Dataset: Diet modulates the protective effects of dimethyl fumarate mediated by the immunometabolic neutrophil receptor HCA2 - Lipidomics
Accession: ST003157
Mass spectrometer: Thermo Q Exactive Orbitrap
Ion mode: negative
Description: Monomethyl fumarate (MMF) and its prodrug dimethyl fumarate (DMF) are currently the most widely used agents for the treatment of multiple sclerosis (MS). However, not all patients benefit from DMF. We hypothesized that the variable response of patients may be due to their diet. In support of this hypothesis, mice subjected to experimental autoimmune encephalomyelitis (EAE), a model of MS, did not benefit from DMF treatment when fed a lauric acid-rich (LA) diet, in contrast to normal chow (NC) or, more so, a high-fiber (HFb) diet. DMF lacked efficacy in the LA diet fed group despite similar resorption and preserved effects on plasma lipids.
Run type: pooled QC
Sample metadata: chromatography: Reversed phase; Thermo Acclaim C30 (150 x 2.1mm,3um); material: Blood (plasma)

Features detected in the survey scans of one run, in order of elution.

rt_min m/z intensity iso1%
16.20 1216.551 5.5e4 64
16.20 842.760 5.3e4 -
16.20 1182.616 4.4e4 -
16.24 859.663 7.1e5 57
16.24 782.611 4.4e5 48
16.24 978.652 3.2e5 56
16.24 632.602 1.8e5 37
16.24 856.693 1.6e5 -
16.24 924.676 1.1e5 -
16.24 1090.854 1.0e5 77
16.24 960.565 8.7e4 -
16.24 850.599 8.6e4 68
16.24 900.610 8.3e4 72
16.24 695.598 7.2e4 -
16.24 668.579 6.5e4 -
16.24 968.600 5.7e4 63
16.24 918.587 5.6e4 -
16.24 986.574 5.3e4 -
16.24 896.598 5.2e4 -
16.24 992.664 4.6e4 -
16.24 634.617 3.9e4 -
16.24 1352.526 3.8e4 -
16.28 828.698 8.1e5 53
16.28 756.595 6.4e5 44
16.28 942.691 3.2e5 53
16.28 864.676 2.6e5 53
16.28 678.608 2.1e5 49
16.28 824.583 1.6e5 44
16.28 693.550 1.4e5 42
16.28 1010.679 9.4e4 61
16.28 892.570 8.0e4 48
16.28 892.696 7.2e4 -
16.28 894.665 7.0e4 60
16.28 1056.744 5.4e4 -
16.28 1028.546 5.4e4 -
16.28 956.711 4.8e4 -
16.28 1104.574 3.8e4 -
16.28 1096.535 3.7e4 -
16.28 1078.670 3.4e4 -
16.32 670.904 1.7e5 12
16.32 738.893 1.4e5 14
16.32 452.924 1.4e5 -
16.32 860.852 1.3e5 -
16.32 806.879 1.1e5 -
16.32 928.840 9.6e4 -
16.32 874.868 9.0e4 -
16.32 384.936 7.3e4 -
16.32 996.826 7.0e4 -
16.32 378.155 6.7e4 -
16.32 605.891 5.9e4 -
16.32 1010.842 5.3e4 -
16.32 537.903 5.3e4 -
16.32 666.843 5.1e4 -
16.32 673.879 5.0e4 -
16.32 864.839 4.9e4 -
16.32 734.831 4.4e4 -
16.32 429.152 4.4e4 -
16.32 741.867 4.3e4 -
16.32 1064.814 4.2e4 -
16.32 497.140 3.9e4 -
16.32 698.876 3.9e4 -
16.32 630.889 3.7e4 -
16.36 588.900 4.5e5 11
16.36 520.912 3.7e5 10
16.36 656.888 3.2e5 13
16.36 724.876 2.7e5 11
16.36 792.864 2.0e5 16
16.36 602.916 1.8e5 14
16.36 578.871 1.4e5 -
16.36 646.859 1.2e5 -
16.36 714.847 1.2e5 -
16.36 782.836 9.6e4 -
16.36 1510.943 7.2e4 87
16.36 942.854 6.9e4 -
16.36 850.824 6.4e4 -
16.36 466.940 5.7e4 -
16.36 728.862 5.6e4 -
16.36 918.811 5.4e4 -
16.36 592.887 5.2e4 -
16.36 660.875 5.1e4 -
16.36 580.869 4.7e4 -
16.36 796.851 4.4e4 -
16.36 986.800 4.1e4 -
16.36 648.857 4.0e4 -
16.36 716.845 3.9e4 -
16.36 616.931 3.7e4 -
16.36 784.833 3.5e4 -
16.36 582.883 3.4e4 -
16.38 922.695 2.4e5 58
16.38 990.683 4.4e4 69
16.38 852.615 4.1e4 -
16.43 723.598 1.5e5 51
16.43 820.649 1.0e5 48
16.43 791.585 6.9e4 -
16.43 1078.564 4.7e4 -
16.43 778.581 4.6e4 -
16.43 859.576 4.2e4 -
16.43 996.748 3.6e4 73
16.47 806.610 6.4e5 50
16.47 732.595 1.7e5 48
16.47 874.600 1.3e5 61
16.47 1018.746 1.3e5 60
16.47 972.740 8.7e4 -
16.47 942.587 7.8e4 63
16.47 678.643 7.8e4 47
16.47 724.648 6.9e4 -
16.47 1010.575 6.7e4 -
16.47 654.606 5.2e4 -
16.47 1086.733 4.7e4 -
16.49 791.540 4.0e5 54
16.49 781.511 3.8e5 -
16.49 902.630 8.7e4 -
16.49 771.481 7.8e4 -
16.49 1050.629 5.6e4 -
16.49 704.429 3.7e4 -
16.49 352.855 3.6e4 -
16.49 1038.603 3.5e4 -
16.53 808.522 3.4e5 52
16.53 885.710 2.9e5 63
16.53 774.560 2.0e5 44
16.53 706.638 1.7e5 69
16.53 940.800 1.6e5 61
16.53 736.648 1.4e5 53
16.53 774.529 1.3e5 47
16.53 1330.214 9.6e4 83
16.53 1163.755 9.0e4 86
16.53 728.540 8.4e4 -
16.53 1340.244 7.8e4 103
16.53 769.648 6.2e4 37
16.53 1302.510 5.8e4 -
16.53 970.618 5.5e4 -
16.53 390.375 4.9e4 -
16.53 1021.686 4.7e4 -
16.53 1008.662 4.1e4 -
16.53 786.637 3.9e4 -
16.53 924.707 3.6e4 -
16.53 612.871 3.5e4 -
16.57 826.597 4.9e5 47
16.57 826.680 4.6e5 56
16.57 872.680 4.0e5 52
16.57 894.585 2.6e5 46
16.57 962.572 2.0e5 54
16.57 900.672 1.5e5 55
16.57 1030.560 1.4e5 43
16.57 848.701 1.3e5 -
16.57 940.673 1.2e5 -
16.57 1098.548 1.1e5 63
16.57 1166.535 1.0e5 -
16.57 726.564 1.0e5 -
16.57 729.546 9.6e4 50
16.57 863.659 7.2e4 -
16.57 953.698 7.0e4 44
16.57 1234.520 6.3e4 -
16.57 1033.749 4.3e4 -
16.57 680.859 3.7e4 -
16.57 565.128 3.6e4 -
16.60 964.662 6.9e4 75
16.60 1032.651 5.7e4 -
16.64 688.603 6.8e5 49
16.64 896.677 4.0e5 61
16.64 715.622 3.1e5 -
16.64 898.691 2.4e5 43
16.64 998.756 7.1e4 -
16.69 734.592 3.4e5 39
16.69 782.608 2.5e5 48
16.69 765.522 2.5e5 58
16.69 680.620 1.9e5 -
16.69 876.612 1.9e5 55
16.69 782.509 1.9e5 -
16.69 784.502 1.7e5 -
16.69 914.690 1.6e5 54
16.69 766.619 1.5e5 -
16.69 755.494 1.2e5 -
16.69 946.808 1.2e5 -
16.69 1675.542 7.6e4 -
16.69 904.717 5.1e4 -
16.74 1742.370 6.4e5 119
16.74 1810.356 6.3e5 124
16.74 1878.342 6.2e5 92
16.74 1335.603 6.1e5 68
16.74 1946.330 5.3e5 102
16.74 941.697 4.7e5 51
16.74 1403.591 4.5e5 65
16.74 873.711 4.5e5 55
16.74 985.639 4.4e5 55
16.74 1053.627 4.4e5 52
16.74 2014.316 3.9e5 105
16.74 1077.671 3.4e5 51
16.74 1471.580 3.3e5 73
16.74 1145.658 3.3e5 62
16.74 1213.647 3.1e5 62
16.74 2082.302 3.0e5 130
16.74 1189.601 2.8e5 62
16.74 914.782 2.8e5 45
16.74 876.681 2.7e5 61
16.74 745.614 2.6e5 -
16.74 1539.568 2.3e5 66
16.74 1281.632 2.1e5 79
16.74 944.670 2.1e5 58
16.74 1349.620 2.0e5 54
